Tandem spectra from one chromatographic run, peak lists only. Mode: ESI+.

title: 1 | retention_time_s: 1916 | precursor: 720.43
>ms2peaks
465.2775	1%
574.5209	3%
595.5089	26%
596.4205	100%
597.4965	84%

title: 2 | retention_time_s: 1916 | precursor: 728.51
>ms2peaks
229.0493	10%
313.2875	13%
437.2189	4%
450.2551	4%
455.1133	8%
467.3443	100%
468.3363	3%
472.3033	3%
500.3564	7%
539.2591	10%
544.4804	3%
545.4670	8%
546.5060	3%
667.3939	3%
668.4740	8%
669.3437	23%
670.4064	7%
675.3039	3%
693.4573	6%
695.5413	4%
696.3047	3%
698.2401	3%

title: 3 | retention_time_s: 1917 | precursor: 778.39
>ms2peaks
500.3702	3%
518.3762	2%
573.5230	2%
593.5805	4%
594.5068	10%
595.4065	36%
596.4579	1%
717.3046	12%
718.5138	26%
719.4068	100%
720.3890	3%
760.2739	2%

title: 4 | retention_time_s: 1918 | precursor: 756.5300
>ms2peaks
333.1708	8%
419.2335	13%
478.4496	21%
479.5359	25%
496.3967	100%
497.2420	11%
498.3868	16%
499.4172	12%
500.3691	62%
523.3904	11%
531.1584	6%
572.4133	9%
583.3409	27%
615.6199	30%
616.3246	8%
695.5634	31%
696.4266	20%
697.3665	22%
711.5324	10%
713.2250	7%
738.1919	36%
743.5825	9%

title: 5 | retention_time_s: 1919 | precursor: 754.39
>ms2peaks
449.8580	3%
478.4158	10%
494.4006	11%
496.3114	21%
498.1747	12%
500.2151	9%
537.3018	4%
557.9327	5%
569.4482	17%
570.5291	11%
571.3771	18%
583.2178	16%
637.2166	3%
691.8233	4%
693.3635	100%
694.3884	49%
695.3806	34%
696.4969	9%
734.7579	6%
735.6290	8%
736.5986	7%
738.5085	5%

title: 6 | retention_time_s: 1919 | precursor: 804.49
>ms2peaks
368.7909	4%
413.3365	19%
500.3258	16%
501.3351	9%
518.2787	6%
524.6666	9%
526.4718	7%
542.2502	4%
543.3093	15%
544.3510	8%
620.5036	48%
621.6083	29%
661.4469	9%
664.9471	4%
690.6443	7%
743.2768	7%
744.3708	100%
745.3380	71%
746.4996	30%
784.8288	5%
785.5862	10%
787.3568	9%

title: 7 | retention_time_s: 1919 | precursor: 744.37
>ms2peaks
465.5616	3%
597.8126	3%
618.9448	17%
619.5851	48%
620.4876	85%
621.5051	100%

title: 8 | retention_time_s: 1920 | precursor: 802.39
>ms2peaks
465.0643	2%
499.3663	4%
500.3489	8%
501.8292	2%
524.4799	4%
526.3524	3%
542.1807	4%
595.5692	3%
597.3098	2%
617.3627	18%
618.4428	27%
619.4852	38%
620.3451	5%
741.3079	33%
742.3954	100%
743.3766	87%
744.3188	5%
769.5065	2%
776.4565	2%
781.0671	3%
783.7171	3%
785.2589	2%

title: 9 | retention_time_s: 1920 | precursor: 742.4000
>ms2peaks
406.3143	1%
437.3398	2%
463.3275	1%
597.3782	1%
617.3792	100%
618.4255	71%
619.4995	70%

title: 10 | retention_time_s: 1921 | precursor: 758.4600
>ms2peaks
281.1547	16%
341.0662	13%
428.8819	9%
445.0938	5%
478.2537	49%
479.4704	6%
480.4852	16%
496.3232	100%
497.2084	21%
498.4373	23%
500.2114	51%
501.3597	31%
502.3229	26%
518.1764	17%
559.7236	13%
573.5119	15%
585.4337	10%
616.4667	19%
654.1840	8%
670.7665	8%
699.1246	7%
740.0015	17%

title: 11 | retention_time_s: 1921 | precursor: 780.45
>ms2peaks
478.4661	2%
500.3232	5%
501.5292	2%
502.3788	3%
518.3151	4%
519.5470	2%
575.6465	2%
595.4742	21%
596.4803	24%
597.4546	25%
719.3192	79%
720.3889	100%
721.3901	73%
761.6011	2%

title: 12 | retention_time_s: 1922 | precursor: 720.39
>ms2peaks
463.2862	2%
573.4271	4%
574.3897	2%
575.4738	2%
595.4498	100%
596.4330	67%
597.4349	42%

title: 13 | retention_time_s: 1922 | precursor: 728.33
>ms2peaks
229.0917	5%
313.2927	11%
437.1140	4%
450.3127	9%
454.9442	6%
467.3090	100%
468.3502	7%
472.1613	7%
496.3054	8%
500.3149	11%
539.3141	10%
544.7072	6%
545.4567	15%
636.9108	3%
663.1415	3%
667.2443	10%
668.3253	15%
669.3299	21%
691.0289	3%
693.2725	12%
708.5816	3%
711.2070	4%

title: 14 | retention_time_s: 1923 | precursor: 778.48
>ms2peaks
500.3484	3%
518.4044	3%
593.5129	1%
594.5181	4%
595.4057	29%
596.4844	3%
638.9613	1%
717.4512	4%
718.3537	16%
719.3412	100%
720.3865	9%

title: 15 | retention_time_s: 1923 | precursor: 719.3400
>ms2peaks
572.7613	1%
573.6044	4%
593.4739	2%
594.4163	24%
595.4344	100%
596.4458	12%

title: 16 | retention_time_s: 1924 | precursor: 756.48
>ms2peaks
227.2111	9%
359.1831	10%
475.4370	9%
478.2481	69%
479.2985	14%
496.3378	100%
497.4064	8%
499.2153	14%
499.8532	12%
500.4614	66%
501.4360	9%
518.4763	6%
519.3841	7%
573.3083	8%
583.2863	12%
614.3788	6%
615.3712	22%
695.5772	11%
696.4246	14%
697.7196	9%
723.3152	6%
738.1060	9%

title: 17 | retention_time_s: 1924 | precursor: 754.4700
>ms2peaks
228.9476	9%
476.2934	17%
478.3109	9%
496.4960	24%
498.3141	28%
499.0219	8%
500.1946	27%
516.4410	15%
559.6347	8%
569.4451	11%
570.4078	25%
571.4838	30%
572.3926	7%
583.4118	9%
613.3801	18%
692.7220	8%
693.4024	59%
694.2812	100%
695.3490	92%
696.5066	33%
719.5708	10%
735.4439	8%

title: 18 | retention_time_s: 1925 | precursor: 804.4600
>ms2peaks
413.3345	15%
498.3486	5%
500.2017	14%
501.3746	7%
525.3467	7%
527.0331	5%
542.3431	13%
543.3024	11%
544.1745	6%
619.2844	20%
620.4433	22%
621.4341	37%
659.3660	8%
660.3588	7%
661.4714	13%
664.7849	6%
698.5198	4%
742.4908	8%
743.4475	69%
744.3892	100%
745.3280	98%
746.2022	6%

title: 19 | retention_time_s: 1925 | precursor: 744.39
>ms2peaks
618.4649	2%
619.4711	41%
620.4433	100%
621.5639	89%
711.2350	4%

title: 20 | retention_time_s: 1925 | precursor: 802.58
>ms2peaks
500.4467	11%
501.5505	2%
518.1554	2%
521.7914	3%
524.3124	9%
542.2940	16%
582.5403	2%
597.3793	2%
617.3582	3%
618.3985	34%
619.5598	33%
620.4951	15%
659.1766	2%
663.3659	3%
721.5602	2%
741.6498	14%
742.4196	70%
743.3361	100%
744.3637	22%
757.9129	2%
760.2869	2%
778.6176	2%

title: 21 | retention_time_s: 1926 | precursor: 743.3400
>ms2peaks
465.7609	1%
596.5264	2%
597.3904	1%
617.3915	11%
618.4791	100%
619.4421	91%
620.5521	23%

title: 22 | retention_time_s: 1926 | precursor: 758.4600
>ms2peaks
281.3222	10%
419.2931	8%
442.9696	9%
478.4003	74%
496.2482	100%
497.2889	35%
500.2888	46%
501.2925	34%
502.5249	18%
518.4043	14%
519.5992	7%
548.8203	8%
573.3100	8%
608.1664	6%
615.9183	23%
616.7739	9%
617.4266	9%
635.5106	9%
652.0087	7%
658.8412	8%
713.3038	13%
738.6779	9%

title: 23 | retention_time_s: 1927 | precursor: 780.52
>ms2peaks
463.4144	2%
500.3643	4%
501.3724	4%
502.4089	3%
518.3403	4%
519.1869	1%
522.3713	1%
523.0959	2%
562.0768	2%
575.5419	1%
595.6735	8%
596.4411	21%
597.4642	16%
598.5056	3%
719.5523	15%
720.4283	100%
721.4125	67%
722.4522	13%
748.3485	4%
761.4733	2%
762.8455	2%
771.1822	2%

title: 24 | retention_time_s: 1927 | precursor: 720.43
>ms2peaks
464.0602	1%
574.6736	5%
575.7071	3%
595.4135	15%
596.4237	100%
597.3824	70%

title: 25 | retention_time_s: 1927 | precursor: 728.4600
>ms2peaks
229.0454	7%
313.3297	12%
450.3522	4%
467.2454	100%
468.2500	6%
472.0625	5%
478.5457	5%
500.3227	12%
539.4391	8%
544.7372	4%
545.4653	6%
598.5104	3%
623.3724	3%
658.5944	3%
667.3004	6%
668.3789	11%
669.4850	31%
670.2924	6%
675.4697	4%
693.3345	6%
709.1802	10%
719.4821	4%

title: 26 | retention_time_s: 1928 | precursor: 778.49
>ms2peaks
500.3636	6%
501.3698	1%
518.3181	2%
593.8955	2%
594.7056	7%
595.4403	31%
596.5001	6%
628.9743	1%
718.2867	25%
719.3774	100%
720.4193	14%
761.4268	1%
767.4111	1%

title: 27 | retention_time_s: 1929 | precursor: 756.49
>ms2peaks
240.1047	20%
442.1423	23%
478.3667	68%
479.2292	69%
496.3618	100%
497.4125	58%
499.2749	22%
500.4498	59%
501.1716	36%
573.0641	20%
583.0589	40%
585.4512	20%
615.4107	98%
616.3684	36%
618.8818	34%
695.4521	95%
696.2538	20%
724.3747	22%
737.1415	28%
738.0818	40%
739.8159	21%
746.0320	47%

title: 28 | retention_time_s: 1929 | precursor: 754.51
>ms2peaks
478.2821	9%
495.0258	5%
496.3026	22%
498.3082	16%
500.2073	8%
561.0605	5%
569.4254	9%
570.5706	14%
571.5186	21%
583.1799	22%
613.4098	10%
642.6915	5%
693.3555	100%
694.4485	52%
695.3837	66%
696.4587	14%
715.9875	5%
718.2106	8%
726.3179	9%
735.4679	9%
736.1740	23%
736.8893	5%

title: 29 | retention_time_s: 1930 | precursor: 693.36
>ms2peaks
465.1347	3%
500.8083	25%
548.6036	5%
568.4598	7%
569.3116	9%
570.4854	100%
650.0109	16%
676.2127	8%

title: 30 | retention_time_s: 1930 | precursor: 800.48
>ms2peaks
471.0432	1%
498.3828	3%
616.3123	9%
617.3785	47%
618.4660	19%
662.2826	1%
727.3373	1%
740.4290	16%
741.3878	100%
742.3811	36%
755.5320	1%
762.9783	2%
764.1530	1%
768.9660	3%

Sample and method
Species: Picocystis sp.
MS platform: LTQ XL
Preparation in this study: Total lipid extracts of phytoplankton cultures analysed by LC-MS on an LTQ XL in positive ion mode.
This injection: method: LTQ XL, positive mode; extract: total lipid extract; strain: SENEW1
Data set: Eukaryotic marine phytoplankton cultures total lipid extracts positive mode
